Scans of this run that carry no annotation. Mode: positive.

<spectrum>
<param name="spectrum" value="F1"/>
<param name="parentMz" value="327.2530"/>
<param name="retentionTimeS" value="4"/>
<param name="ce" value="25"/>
<masses>89.0604 95.0859 116.0232 127.1119 154.0184 157.0164 216.2417 327.2515</masses>
<heights>55 56 37 70 41 39 43 100</heights>
</spectrum>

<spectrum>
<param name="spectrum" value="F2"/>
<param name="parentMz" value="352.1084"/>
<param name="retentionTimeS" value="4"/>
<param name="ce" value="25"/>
<masses>97.4814 102.1283 201.5612 266.8596</masses>
<heights>11 100 6 5</heights>
</spectrum>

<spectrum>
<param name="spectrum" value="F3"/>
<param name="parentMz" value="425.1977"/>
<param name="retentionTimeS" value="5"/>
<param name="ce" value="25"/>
<masses>88.1129 102.1283 216.0501 220.9346 301.1338 342.1668 406.7192</masses>
<heights>100 66 54 98 47 48 48</heights>
</spectrum>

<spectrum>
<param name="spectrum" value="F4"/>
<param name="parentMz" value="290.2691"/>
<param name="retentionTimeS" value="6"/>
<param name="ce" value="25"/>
<masses>90.9772 95.9313 100.0381 111.9874 207.7909 242.2472 290.2685</masses>
<heights>6 5 5 6 5 13 100</heights>
</spectrum>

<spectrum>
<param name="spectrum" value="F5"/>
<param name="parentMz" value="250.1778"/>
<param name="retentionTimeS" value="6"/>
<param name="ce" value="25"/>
<masses>81.8902 122.0048 250.1786</masses>
<heights>9 9 100</heights>
</spectrum>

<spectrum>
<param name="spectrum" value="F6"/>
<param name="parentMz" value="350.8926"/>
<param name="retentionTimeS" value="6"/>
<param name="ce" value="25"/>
<masses>90.9772 95.7168 97.4794 97.4847 111.7074 171.7495</masses>
<heights>100 27 33 61 27 28</heights>
</spectrum>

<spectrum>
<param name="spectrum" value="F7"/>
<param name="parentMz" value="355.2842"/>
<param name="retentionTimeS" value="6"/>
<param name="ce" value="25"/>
<masses>150.1984 168.9518 233.9876 265.7231 302.3666 355.2830</masses>
<heights>29 29 30 31 29 100</heights>
</spectrum>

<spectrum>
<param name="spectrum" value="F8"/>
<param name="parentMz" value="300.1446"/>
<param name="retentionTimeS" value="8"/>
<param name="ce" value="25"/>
<masses>92.7271 97.4828 100.3398 107.3593 131.3974 150.7872 183.9347 300.1449</masses>
<heights>5 8 5 5 5 4 5 100</heights>
</spectrum>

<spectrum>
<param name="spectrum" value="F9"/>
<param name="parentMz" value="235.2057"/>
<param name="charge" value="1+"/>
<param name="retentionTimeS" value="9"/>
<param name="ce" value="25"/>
<masses>81.0709 182.9654 217.1937 235.2046</masses>
<heights>79 51 93 100</heights>
</spectrum>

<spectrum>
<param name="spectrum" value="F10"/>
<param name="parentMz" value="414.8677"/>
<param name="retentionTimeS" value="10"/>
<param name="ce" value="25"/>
<masses>77.1966 97.4837 119.0859 240.4861</masses>
<heights>5 21 100 6</heights>
</spectrum>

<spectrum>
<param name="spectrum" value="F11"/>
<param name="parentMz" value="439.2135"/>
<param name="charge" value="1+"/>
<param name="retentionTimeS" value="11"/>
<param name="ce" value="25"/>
<masses>88.1126 102.1282 115.0483 399.8144</masses>
<heights>32 100 7 8</heights>
</spectrum>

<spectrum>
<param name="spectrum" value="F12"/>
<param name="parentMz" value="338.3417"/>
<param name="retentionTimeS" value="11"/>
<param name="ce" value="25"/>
<masses>83.0866 88.1125 95.0862 97.1020 106.0620 111.1171 123.1169 139.1124 142.1231 303.3048 338.3399</masses>
<heights>26 99 31 31 21 21 21 23 21 28 100</heights>
</spectrum>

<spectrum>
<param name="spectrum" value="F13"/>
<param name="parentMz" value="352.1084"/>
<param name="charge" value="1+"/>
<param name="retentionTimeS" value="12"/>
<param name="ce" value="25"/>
<masses>97.4841 102.1283 210.7835</masses>
<heights>5 100 3</heights>
</spectrum>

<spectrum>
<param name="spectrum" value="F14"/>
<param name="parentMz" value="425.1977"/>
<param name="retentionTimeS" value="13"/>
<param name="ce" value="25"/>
<masses>88.1125 90.9772 120.0603 220.9346 288.9226 301.2231 320.9056</masses>
<heights>90 75 25 100 43 24 28</heights>
</spectrum>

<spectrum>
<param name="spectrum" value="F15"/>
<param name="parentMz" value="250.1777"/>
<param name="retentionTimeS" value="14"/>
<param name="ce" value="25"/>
<masses>117.9236 241.9868 250.1785</masses>
<heights>9 15 100</heights>
</spectrum>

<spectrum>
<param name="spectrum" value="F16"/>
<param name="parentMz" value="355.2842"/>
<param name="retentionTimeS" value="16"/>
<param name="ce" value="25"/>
<masses>81.0708 93.1634 97.4813 342.4550 355.2830</masses>
<heights>27 29 55 33 100</heights>
</spectrum>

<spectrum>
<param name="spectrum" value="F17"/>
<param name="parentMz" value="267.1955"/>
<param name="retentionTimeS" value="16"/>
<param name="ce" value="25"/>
<masses>148.9952 164.9307 189.1282 238.8982 267.1948</masses>
<heights>35 41 35 35 100</heights>
</spectrum>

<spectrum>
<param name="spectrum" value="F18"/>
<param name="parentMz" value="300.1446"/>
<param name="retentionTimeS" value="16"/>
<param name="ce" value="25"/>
<masses>105.0688 124.0097 127.9057 131.9566 150.1975 255.2781 255.8835 300.1447</masses>
<heights>6 7 6 6 6 7 7 100</heights>
</spectrum>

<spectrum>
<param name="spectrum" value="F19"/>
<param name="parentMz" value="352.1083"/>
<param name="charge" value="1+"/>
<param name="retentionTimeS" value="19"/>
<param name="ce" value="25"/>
<masses>102.1283 264.1166 333.8688</masses>
<heights>100 6 5</heights>
</spectrum>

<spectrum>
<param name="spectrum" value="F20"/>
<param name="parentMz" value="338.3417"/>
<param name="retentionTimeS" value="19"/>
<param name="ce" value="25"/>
<masses>81.0708 83.0864 84.0753 88.1128 97.1017 111.1176 121.8470 135.1173 303.3054 321.3167 338.3403</masses>
<heights>15 24 14 100 32 16 14 20 28 29 95</heights>
</spectrum>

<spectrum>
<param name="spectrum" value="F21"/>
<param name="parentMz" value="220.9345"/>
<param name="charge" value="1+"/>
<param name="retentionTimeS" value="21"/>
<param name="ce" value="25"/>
<masses>90.9772 96.9016 104.0331</masses>
<heights>100 5 5</heights>
</spectrum>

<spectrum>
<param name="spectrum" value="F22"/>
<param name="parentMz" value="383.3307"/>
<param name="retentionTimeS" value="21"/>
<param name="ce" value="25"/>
<masses>80.0777 92.8995 149.8612 313.7161 383.3305</masses>
<heights>5 6 5 6 100</heights>
</spectrum>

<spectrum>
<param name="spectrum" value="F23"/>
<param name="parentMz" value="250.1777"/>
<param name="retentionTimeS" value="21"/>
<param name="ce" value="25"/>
<masses>80.9279 123.9319 164.9305 175.9513 250.1780</masses>
<heights>8 7 8 7 100</heights>
</spectrum>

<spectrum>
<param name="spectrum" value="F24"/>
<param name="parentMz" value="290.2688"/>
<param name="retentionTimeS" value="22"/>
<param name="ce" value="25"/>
<masses>90.9772 91.0532 202.8179 242.2474 290.2685</masses>
<heights>9 5 7 9 100</heights>
</spectrum>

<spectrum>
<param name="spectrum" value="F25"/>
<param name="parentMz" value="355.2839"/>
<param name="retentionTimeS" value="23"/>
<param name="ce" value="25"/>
<masses>108.1411 252.8205 315.1709 355.2822</masses>
<heights>30 38 32 100</heights>
</spectrum>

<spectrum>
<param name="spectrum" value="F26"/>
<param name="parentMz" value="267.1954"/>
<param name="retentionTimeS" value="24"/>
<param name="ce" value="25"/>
<masses>81.0707 95.0862 123.0468 175.1460 267.1948</masses>
<heights>91 87 74 73 100</heights>
</spectrum>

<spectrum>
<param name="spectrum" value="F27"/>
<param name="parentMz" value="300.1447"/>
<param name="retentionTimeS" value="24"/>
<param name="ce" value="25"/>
<masses>86.8726 97.4819 103.4223 107.3312 116.5614 203.6028 300.1443</masses>
<heights>6 9 6 6 6 5 100</heights>
</spectrum>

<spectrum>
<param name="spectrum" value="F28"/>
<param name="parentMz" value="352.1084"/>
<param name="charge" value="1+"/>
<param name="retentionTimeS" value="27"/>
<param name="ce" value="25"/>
<masses>97.4837 102.1282 130.5215 131.2123 143.6542 252.3256</masses>
<heights>8 100 7 5 6 7</heights>
</spectrum>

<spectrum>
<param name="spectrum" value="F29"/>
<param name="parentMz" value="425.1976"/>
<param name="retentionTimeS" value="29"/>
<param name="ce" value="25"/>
<masses>88.1126 90.9776 103.9147 120.9282 220.9338 229.9701 288.9215 406.1861</masses>
<heights>98 58 37 44 100 49 57 41</heights>
</spectrum>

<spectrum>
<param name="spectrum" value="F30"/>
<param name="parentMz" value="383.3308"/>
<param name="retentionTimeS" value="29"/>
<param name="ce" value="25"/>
<masses>77.5465 97.4806 207.1873 228.5638 268.3993 383.3302</masses>
<heights>8 7 6 6 8 100</heights>
</spectrum>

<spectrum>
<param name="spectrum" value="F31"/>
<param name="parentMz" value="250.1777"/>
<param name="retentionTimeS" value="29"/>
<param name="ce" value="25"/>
<masses>129.8895 241.9881 250.1782</masses>
<heights>7 10 100</heights>
</spectrum>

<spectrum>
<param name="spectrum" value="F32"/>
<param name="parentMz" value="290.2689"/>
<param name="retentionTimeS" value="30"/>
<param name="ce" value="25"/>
<masses>90.9772 121.0824 122.0820 242.2478 290.2686</masses>
<heights>10 6 8 12 100</heights>
</spectrum>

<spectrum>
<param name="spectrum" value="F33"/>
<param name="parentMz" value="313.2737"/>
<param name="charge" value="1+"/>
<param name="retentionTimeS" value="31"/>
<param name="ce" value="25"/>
<masses>81.0706 85.1018 95.8954 97.1014 175.1512 186.9127 313.2730</masses>
<heights>80 73 72 91 67 76 100</heights>
</spectrum>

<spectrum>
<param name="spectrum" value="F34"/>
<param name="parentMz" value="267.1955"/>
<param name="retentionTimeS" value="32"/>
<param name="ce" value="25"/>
<masses>181.1653 267.1960</masses>
<heights>38 100</heights>
</spectrum>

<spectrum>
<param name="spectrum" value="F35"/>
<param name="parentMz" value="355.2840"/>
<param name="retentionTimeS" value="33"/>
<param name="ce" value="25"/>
<masses>198.9451 212.1147 309.3565 355.2827</masses>
<heights>25 28 29 100</heights>
</spectrum>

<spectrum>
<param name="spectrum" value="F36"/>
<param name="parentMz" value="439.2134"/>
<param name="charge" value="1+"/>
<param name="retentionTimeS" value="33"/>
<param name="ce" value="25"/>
<masses>88.1128 97.4818 102.1283 103.5111 141.5093 320.6866</masses>
<heights>38 11 100 5 5 5</heights>
</spectrum>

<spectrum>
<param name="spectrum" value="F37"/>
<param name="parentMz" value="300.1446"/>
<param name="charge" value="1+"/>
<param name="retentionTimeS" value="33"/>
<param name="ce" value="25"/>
<masses>81.2406 82.8416 128.1677 157.8692 186.4804 300.1447</masses>
<heights>6 5 5 5 5 100</heights>
</spectrum>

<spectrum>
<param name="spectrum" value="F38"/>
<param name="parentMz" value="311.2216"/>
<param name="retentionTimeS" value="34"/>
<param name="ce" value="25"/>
<masses>90.5975 91.3279 97.4836 109.4069 294.0582 294.5699 297.3739</masses>
<heights>42 47 100 51 67 63 51</heights>
</spectrum>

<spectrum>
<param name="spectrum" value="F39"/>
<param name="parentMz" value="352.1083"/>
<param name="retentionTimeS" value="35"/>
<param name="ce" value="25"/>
<masses>97.4817 102.1283</masses>
<heights>7 100</heights>
</spectrum>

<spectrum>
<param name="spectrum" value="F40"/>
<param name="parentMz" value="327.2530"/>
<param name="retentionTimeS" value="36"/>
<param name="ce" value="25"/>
<masses>81.0707 89.0603 95.0860 109.1012 127.1116 133.0868 311.2052 327.2513</masses>
<heights>47 63 67 43 71 52 37 100</heights>
</spectrum>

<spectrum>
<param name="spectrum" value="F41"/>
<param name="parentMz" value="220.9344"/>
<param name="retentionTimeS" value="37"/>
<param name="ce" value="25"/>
<masses>79.8206 89.2779 90.8722 90.9773 97.4829 107.6485</masses>
<heights>7 9 8 100 21 9</heights>
</spectrum>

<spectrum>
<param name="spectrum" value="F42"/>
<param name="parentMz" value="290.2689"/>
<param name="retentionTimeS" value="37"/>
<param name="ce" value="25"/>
<masses>100.0011 103.8683 108.9338 123.9080 129.0070 223.8115 242.1157 242.2484 290.2683</masses>
<heights>5 6 5 6 6 5 5 12 100</heights>
</spectrum>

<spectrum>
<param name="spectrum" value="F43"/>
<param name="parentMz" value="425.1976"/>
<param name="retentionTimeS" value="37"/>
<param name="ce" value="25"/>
<masses>88.1124 90.9774 94.8970 102.1284 122.8973 207.7796 220.9348 288.9218</masses>
<heights>39 60 31 45 31 29 100 55</heights>
</spectrum>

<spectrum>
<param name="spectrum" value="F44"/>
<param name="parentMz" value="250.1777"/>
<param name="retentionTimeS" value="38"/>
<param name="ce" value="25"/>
<masses>82.0612 183.8913 206.2038 250.1779</masses>
<heights>12 10 13 100</heights>
</spectrum>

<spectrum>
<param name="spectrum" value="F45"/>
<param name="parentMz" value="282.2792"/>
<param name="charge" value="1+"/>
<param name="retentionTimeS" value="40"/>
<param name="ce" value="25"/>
<masses>93.0329 97.1018 97.9817 104.8785 276.2148 282.2780</masses>
<heights>18 31 22 19 22 100</heights>
</spectrum>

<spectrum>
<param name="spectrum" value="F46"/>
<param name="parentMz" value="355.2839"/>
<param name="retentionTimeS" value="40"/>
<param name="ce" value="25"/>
<masses>79.7803 79.8201 90.5582 97.4827 193.8917 212.5661 232.4953 238.4497 247.6871 355.2823</masses>
<heights>28 22 21 29 20 24 27 22 23 100</heights>
</spectrum>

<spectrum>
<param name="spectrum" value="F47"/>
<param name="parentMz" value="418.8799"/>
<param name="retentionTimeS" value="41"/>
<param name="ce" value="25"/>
<masses>78.0422 90.9772 110.0868 145.9138 179.0024 201.0704 282.9030</masses>
<heights>54 100 79 65 69 62 63</heights>
</spectrum>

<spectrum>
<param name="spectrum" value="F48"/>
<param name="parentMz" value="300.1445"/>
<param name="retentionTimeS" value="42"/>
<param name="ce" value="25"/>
<masses>233.9489 249.7700 272.9005 300.1448</masses>
<heights>5 5 6 100</heights>
</spectrum>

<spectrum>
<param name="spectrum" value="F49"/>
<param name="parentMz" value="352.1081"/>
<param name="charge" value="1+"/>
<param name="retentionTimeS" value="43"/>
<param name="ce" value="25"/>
<masses>80.9484 102.1283 214.9279 275.9411</masses>
<heights>3 100 3 2</heights>
</spectrum>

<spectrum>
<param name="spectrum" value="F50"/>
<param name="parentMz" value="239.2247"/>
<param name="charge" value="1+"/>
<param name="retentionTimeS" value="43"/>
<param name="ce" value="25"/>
<masses>89.0603 102.1283 131.1183 133.0867</masses>
<heights>5 100 2 3</heights>
</spectrum>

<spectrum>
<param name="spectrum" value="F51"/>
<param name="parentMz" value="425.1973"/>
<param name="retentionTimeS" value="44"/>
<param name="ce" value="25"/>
<masses>109.0075 120.0033 120.8603 129.9794 231.8900</masses>
<heights>100 85 94 82 90</heights>
</spectrum>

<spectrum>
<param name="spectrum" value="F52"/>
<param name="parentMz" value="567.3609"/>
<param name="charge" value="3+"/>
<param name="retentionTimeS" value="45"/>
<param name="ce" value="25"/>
<masses>89.0602 92.9458 97.4849 128.1643 133.0862 159.0275 177.1119 184.0747 215.3068 216.4041 411.4769 431.0968 1037.4241 1163.5516</masses>
<heights>100 28 32 34 91 54 41 29 32 29 30 39 29 33</heights>
</spectrum>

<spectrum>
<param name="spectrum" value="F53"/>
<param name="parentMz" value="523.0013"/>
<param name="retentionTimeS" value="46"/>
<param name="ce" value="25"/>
<masses>89.0604 125.8687 133.0864 152.9904 170.9569 260.7433 289.0377 485.3587</masses>
<heights>100 50 51 43 47 55 56 61</heights>
</spectrum>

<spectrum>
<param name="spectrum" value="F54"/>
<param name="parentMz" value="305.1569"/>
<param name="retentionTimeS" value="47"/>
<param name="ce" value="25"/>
<masses>174.0391 176.0657 305.1566</masses>
<heights>1 1 100</heights>
</spectrum>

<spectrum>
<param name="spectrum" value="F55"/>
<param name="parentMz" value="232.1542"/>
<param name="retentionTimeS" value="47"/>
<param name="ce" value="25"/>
<masses>85.0291 232.1537</masses>
<heights>95 100</heights>
</spectrum>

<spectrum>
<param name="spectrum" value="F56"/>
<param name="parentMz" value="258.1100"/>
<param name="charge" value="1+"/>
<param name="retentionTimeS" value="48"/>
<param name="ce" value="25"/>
<masses>86.0971 104.1075 125.0001 184.0735 258.1103</masses>
<heights>3 100 5 5 28</heights>
</spectrum>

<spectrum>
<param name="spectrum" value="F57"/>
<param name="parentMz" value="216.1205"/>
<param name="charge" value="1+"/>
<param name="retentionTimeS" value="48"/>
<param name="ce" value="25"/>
<masses>80.9486 90.9773 216.1207</masses>
<heights>6 2 100</heights>
</spectrum>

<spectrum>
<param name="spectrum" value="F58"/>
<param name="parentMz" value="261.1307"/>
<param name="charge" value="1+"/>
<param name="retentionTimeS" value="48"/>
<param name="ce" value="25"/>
<masses>86.0970 135.0031 261.1306</masses>
<heights>1 2 100</heights>
</spectrum>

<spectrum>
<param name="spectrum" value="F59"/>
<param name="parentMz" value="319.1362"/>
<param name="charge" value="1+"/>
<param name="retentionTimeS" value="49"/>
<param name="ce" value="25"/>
<masses>135.0026 171.0629 191.0406 215.0885 251.0623 259.1150 296.2947 319.1367</masses>
<heights>1 2 4 5 1 2 1 100</heights>
</spectrum>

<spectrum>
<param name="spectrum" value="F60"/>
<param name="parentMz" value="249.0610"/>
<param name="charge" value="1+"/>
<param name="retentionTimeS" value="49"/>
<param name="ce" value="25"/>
<masses>112.8960 117.9878 191.0411 219.0709 249.0612</masses>
<heights>2 1 1 1 100</heights>
</spectrum>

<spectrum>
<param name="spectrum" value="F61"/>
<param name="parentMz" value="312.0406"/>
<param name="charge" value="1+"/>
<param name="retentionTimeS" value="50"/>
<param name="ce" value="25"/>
<masses>176.0083 176.0660</masses>
<heights>2 100</heights>
</spectrum>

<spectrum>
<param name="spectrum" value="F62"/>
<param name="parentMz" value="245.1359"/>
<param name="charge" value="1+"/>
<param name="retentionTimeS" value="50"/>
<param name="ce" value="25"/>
<masses>86.0972 108.9493 132.1023 146.1177 245.1360</masses>
<heights>7 1 1 1 100</heights>
</spectrum>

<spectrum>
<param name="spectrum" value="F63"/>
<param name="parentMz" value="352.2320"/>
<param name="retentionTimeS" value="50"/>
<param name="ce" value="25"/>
<masses>80.9488 90.9773 223.0131 226.0242 226.0458 249.1937 292.1995 301.0404 334.0450 335.0296</masses>
<heights>4 4 11 6 8 83 100 4 4 5</heights>
</spectrum>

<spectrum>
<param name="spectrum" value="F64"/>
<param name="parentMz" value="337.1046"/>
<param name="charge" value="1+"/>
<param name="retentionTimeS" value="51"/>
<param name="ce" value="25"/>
<masses>250.9913 337.1046</masses>
<heights>4 100</heights>
</spectrum>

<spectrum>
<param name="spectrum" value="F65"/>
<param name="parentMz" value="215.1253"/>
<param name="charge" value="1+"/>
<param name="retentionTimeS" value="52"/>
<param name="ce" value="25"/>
<masses>95.0860 215.1255</masses>
<heights>1 100</heights>
</spectrum>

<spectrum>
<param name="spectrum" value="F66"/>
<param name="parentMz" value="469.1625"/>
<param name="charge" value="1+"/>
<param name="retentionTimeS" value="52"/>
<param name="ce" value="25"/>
<masses>96.9582 112.8963 364.8853 444.9967 469.1622</masses>
<heights>1 1 1 1 100</heights>
</spectrum>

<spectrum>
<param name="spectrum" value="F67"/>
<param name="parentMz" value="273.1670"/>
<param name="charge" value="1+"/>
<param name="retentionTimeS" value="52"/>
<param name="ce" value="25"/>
<masses>273.0894 273.1017 273.1672 273.2299 273.2611</masses>
<heights>1 1 100 1 3</heights>
</spectrum>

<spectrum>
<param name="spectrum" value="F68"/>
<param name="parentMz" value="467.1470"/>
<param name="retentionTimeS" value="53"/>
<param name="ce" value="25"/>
<masses>85.6645 97.4817 382.3783 467.1454</masses>
<heights>3 9 3 100</heights>
</spectrum>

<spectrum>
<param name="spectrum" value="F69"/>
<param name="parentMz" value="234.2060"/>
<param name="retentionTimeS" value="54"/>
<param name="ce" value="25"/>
<masses>88.9193 118.0856 122.0811 181.1849 186.1854 216.1388 216.1950 234.2058</masses>
<heights>1 1 5 1 17 1 1 100</heights>
</spectrum>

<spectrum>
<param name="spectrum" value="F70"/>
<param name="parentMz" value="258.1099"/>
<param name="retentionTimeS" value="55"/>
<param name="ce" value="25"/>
<masses>86.0972 104.1075 125.0000 184.0732 258.1108</masses>
<heights>3 100 4 6 28</heights>
</spectrum>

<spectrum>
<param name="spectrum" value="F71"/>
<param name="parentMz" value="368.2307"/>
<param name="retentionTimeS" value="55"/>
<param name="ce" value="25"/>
<masses>85.3470 97.4800 97.4854 132.5246 143.2471 225.2533 226.4292 247.1859 297.4952</masses>
<heights>46 87 100 45 46 55 51 55 50</heights>
</spectrum>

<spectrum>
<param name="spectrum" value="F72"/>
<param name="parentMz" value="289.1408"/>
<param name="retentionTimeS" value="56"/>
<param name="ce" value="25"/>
<masses>130.0691 203.7198 289.1399</masses>
<heights>16 13 100</heights>
</spectrum>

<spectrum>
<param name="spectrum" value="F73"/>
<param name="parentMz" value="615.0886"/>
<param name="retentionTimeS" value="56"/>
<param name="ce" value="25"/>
<masses>97.4818 122.9249 162.6896</masses>
<heights>100 45 33</heights>
</spectrum>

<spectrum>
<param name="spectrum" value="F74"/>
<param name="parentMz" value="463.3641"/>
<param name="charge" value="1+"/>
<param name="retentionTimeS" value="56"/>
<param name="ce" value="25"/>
<masses>88.1128</masses>
<heights>100</heights>
</spectrum>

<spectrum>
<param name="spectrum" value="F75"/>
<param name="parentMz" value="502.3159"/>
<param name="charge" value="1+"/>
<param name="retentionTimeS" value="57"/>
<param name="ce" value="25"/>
<masses>88.1128 119.0861</masses>
<heights>100 3</heights>
</spectrum>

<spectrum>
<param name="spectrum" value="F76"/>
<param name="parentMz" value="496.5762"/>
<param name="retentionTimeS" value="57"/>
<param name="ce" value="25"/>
<masses>77.9358 89.0606 133.0853 211.9476</masses>
<heights>56 88 100 69</heights>
</spectrum>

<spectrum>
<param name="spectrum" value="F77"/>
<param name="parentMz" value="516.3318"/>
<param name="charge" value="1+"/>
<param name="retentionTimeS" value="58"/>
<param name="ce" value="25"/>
<masses>85.1020 102.1283 119.0859</masses>
<heights>3 100 7</heights>
</spectrum>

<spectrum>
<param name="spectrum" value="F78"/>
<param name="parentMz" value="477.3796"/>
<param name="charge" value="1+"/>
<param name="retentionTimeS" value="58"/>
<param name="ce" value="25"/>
<masses>102.1283</masses>
<heights>100</heights>
</spectrum>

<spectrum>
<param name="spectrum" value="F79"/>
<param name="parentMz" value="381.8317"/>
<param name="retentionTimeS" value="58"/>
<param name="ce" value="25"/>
<masses>112.8672 119.0859 294.2650 358.7056</masses>
<heights>20 100 20 26</heights>
</spectrum>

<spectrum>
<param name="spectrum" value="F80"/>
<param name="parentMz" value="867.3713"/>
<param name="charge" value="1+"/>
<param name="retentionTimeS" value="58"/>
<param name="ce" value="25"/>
<masses>453.1675</masses>
<heights>100</heights>
</spectrum>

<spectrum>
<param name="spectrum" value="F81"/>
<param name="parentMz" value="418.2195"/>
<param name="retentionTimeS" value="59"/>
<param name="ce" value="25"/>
<masses>119.0859 120.0892 121.0925 122.0959</masses>
<heights>100 92 27 4</heights>
</spectrum>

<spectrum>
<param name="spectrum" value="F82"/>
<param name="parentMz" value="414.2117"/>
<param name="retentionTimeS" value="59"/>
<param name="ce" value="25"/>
<masses>119.0859 414.2155</masses>
<heights>100 79</heights>
</spectrum>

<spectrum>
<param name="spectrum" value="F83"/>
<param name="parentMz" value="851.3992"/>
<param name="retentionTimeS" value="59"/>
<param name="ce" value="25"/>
<masses>437.1937</masses>
<heights>100</heights>
</spectrum>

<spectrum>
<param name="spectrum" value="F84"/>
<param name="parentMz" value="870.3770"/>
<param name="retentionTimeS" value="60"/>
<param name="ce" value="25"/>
<masses>96.0737 145.1850 166.9026 407.8411 453.1683 454.1700 455.1689 456.1708</masses>
<heights>2 2 2 3 22 40 100 77</heights>
</spectrum>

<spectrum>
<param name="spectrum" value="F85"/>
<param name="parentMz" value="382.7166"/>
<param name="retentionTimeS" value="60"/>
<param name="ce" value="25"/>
<masses>91.9128 119.0860 158.1278 308.8112</masses>
<heights>14 100 16 16</heights>
</spectrum>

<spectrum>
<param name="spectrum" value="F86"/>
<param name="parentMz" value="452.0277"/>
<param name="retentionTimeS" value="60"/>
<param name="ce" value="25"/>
<masses>91.0546 119.0859 215.1301 253.7786 346.3221 359.6805 396.3264 445.8859</masses>
<heights>50 100 40 40 64 45 44 45</heights>
</spectrum>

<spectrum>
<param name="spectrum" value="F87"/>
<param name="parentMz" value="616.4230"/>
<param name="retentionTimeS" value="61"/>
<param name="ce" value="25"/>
<masses>76.9469 117.0907 202.2166 457.3364</masses>
<heights>3 4 100 4</heights>
</spectrum>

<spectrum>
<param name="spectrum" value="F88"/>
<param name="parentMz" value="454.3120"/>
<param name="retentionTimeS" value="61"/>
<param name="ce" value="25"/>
<masses>119.0861</masses>
<heights>100</heights>
</spectrum>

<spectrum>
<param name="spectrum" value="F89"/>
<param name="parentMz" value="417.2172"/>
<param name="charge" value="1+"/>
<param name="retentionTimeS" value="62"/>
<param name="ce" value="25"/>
<masses>119.0859 120.0892 121.0926</masses>
<heights>100 60 17</heights>
</spectrum>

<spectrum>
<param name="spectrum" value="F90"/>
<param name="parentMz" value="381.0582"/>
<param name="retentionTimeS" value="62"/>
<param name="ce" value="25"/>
<masses>119.0859 193.1255 276.0718 319.3546 335.8844</masses>
<heights>100 46 50 55 49</heights>
</spectrum>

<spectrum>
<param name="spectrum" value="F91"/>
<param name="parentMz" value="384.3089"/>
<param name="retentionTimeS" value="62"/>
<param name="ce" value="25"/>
<masses>384.3084</masses>
<heights>100</heights>
</spectrum>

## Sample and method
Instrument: Thermo Q Exactive Orbitrap
Sample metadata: run type: pooled QC; method: positive ion mode; sample source: Renal cancer cells (RCC4) Factor Value[Ion; material: Renal cancer cells (RCC4); chromatography: Reversed phase; ACQUITY UPLC CSH C18 (150 x 2.1mm,1.7um)
Data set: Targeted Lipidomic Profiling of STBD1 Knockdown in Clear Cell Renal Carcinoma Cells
